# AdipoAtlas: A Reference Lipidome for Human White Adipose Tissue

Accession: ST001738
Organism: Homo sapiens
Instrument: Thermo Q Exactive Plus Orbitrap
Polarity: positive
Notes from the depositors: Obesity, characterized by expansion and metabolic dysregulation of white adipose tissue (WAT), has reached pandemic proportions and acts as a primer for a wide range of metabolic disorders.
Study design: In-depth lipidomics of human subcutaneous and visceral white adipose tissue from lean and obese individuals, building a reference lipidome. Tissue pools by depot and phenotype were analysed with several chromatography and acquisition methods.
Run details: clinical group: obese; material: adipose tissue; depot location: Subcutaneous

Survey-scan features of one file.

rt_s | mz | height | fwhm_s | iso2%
218 | 356.389 | 7.6e5 | 5 | -
218 | 667.442 | 6.5e5 | 47 | -
218 | 282.206 | 3.4e5 | 37 | -
218 | 666.391 | 2.3e5 | 46 | -
218 | 806.606 | 2.2e5 | 12 | -
218 | 328.321 | 2.0e5 | 5 | -
219 | 395.757 | 5.1e5 | 10 | -
219 | 201.002 | 2.6e5 | 12 | -
220 | 394.749 | 5.6e5 | 10 | -
220 | 165.114 | 4.9e5 | 4 | -
220 | 449.222 | 4.3e5 | 15 | -
220 | 478.322 | 2.3e5 | 5 | -
220 | 681.960 | 2.1e5 | 21 | -
220 | 199.189 | 8.8e5 | 229 | -
220 | 781.462 | 3.4e5 | 23 | -
220 | 762.544 | 3.4e5 | 7 | -
221 | 214.095 | 3.3e5 | 15 | -
221 | 396.258 | 2.5e5 | 10 | -
221 | 214.084 | 3.9e5 | 5 | -
222 | 306.290 | 2.7e6 | 5 | -
222 | 770.525 | 4.1e5 | 9 | -
222 | 427.240 | 1.0e6 | 14 | -
222 | 400.249 | 5.3e5 | 25 | -
222 | 790.505 | 5.2e5 | 11 | -
222 | 772.033 | 3.0e5 | 5 | -
222 | 244.264 | 2.2e5 | 5 | -
223 | 367.208 | 1.2e6 | 14 | -
223 | 764.559 | 3.4e5 | 12 | -
223 | 198.997 | 2.0e5 | 12 | -
223 | 453.344 | 1.9e6 | 21 | 3
223 | 780.591 | 1.7e6 | 13 | 14
223 | 653.929 | 1.1e6 | 50 | -
223 | 780.459 | 9.4e5 | 23 | -
223 | 772.524 | 9.1e5 | 10 | -
223 | 270.315 | 6.6e5 | 5 | -
223 | 788.489 | 4.8e5 | 8 | -
223 | 756.508 | 4.3e5 | 8 | -
223 | 769.517 | 2.8e5 | 7 | -
223 | 484.282 | 2.7e5 | 9 | -
223 | 199.006 | 2.2e5 | 8 | -
